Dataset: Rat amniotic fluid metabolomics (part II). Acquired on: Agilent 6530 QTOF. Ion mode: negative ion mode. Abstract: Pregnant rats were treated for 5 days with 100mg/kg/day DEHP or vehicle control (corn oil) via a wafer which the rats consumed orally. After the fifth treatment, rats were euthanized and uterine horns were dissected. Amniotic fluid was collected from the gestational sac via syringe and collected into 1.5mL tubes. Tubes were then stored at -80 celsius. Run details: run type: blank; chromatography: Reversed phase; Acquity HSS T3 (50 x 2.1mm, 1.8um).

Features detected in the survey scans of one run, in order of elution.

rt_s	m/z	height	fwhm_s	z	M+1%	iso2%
1495	960.553	1.5e3	4	1	56	30
1496	814.598	6.8e3	3	1	52	-
1496	789.611	3.1e3	5	-	-	-
1496	727.549	1.5e3	6	1	31	-
1497	922.579	8.3e3	5	1	48	-
1497	984.549	2.7e3	5	1	65	25
1498	835.532	2.3e3	5	-	-	-
1498	762.551	4.9e3	5	-	-	-
1498	940.538	3.0e3	5	1	79	32
1501	712.529	7.1e3	5	1	46	16
1501	776.559	5.2e3	7	1	45	26
1502	810.528	2.4e3	7	1	46	-
1502	890.474	2.3e3	5	1	47	61
1502	746.543	1.5e3	5	1	38	-
1503	770.570	1.5e3	6	-	-	-
1504	611.544	5.0e3	7	1	27	-
1504	518.289	1.6e3	19	-	-	-
1505	395.390	4.5e3	5	1	35	-
1505	916.537	4.2e3	9	1	58	25
1505	763.549	2.3e3	5	-	-	-
1505	625.461	6.1e3	5	1	42	38
1505	853.644	6.0e3	7	-	-	-
1505	800.625	3.0e3	3	1	54	-
1506	793.557	7.5e3	5	1	46	15
1506	960.550	4.9e3	9	1	52	21
1506	85.947	1.8e3	11	-	-	-
1506	600.513	2.1e3	5	1	54	47
1506	888.555	2.1e3	11	1	53	61
1506	148.929	1.6e3	5	-	-	-
1507	134.890	1.8e3	4	-	-	-
1507	922.585	1.5e3	13	1	50	-
1508	709.505	6.4e3	5	1	46	13
1508	966.564	3.1e3	10	1	60	33
1508	171.944	1.6e3	11	-	-	-
1508	764.579	5.8e3	5	1	48	-
1508	948.590	4.2e3	6	1	52	-
1508	870.580	2.6e3	6	1	59	61
1509	838.597	3.3e3	6	1	60	-
1509	231.931	3.0e3	42	-	-	-
1509	815.625	3.0e3	8	-	-	-
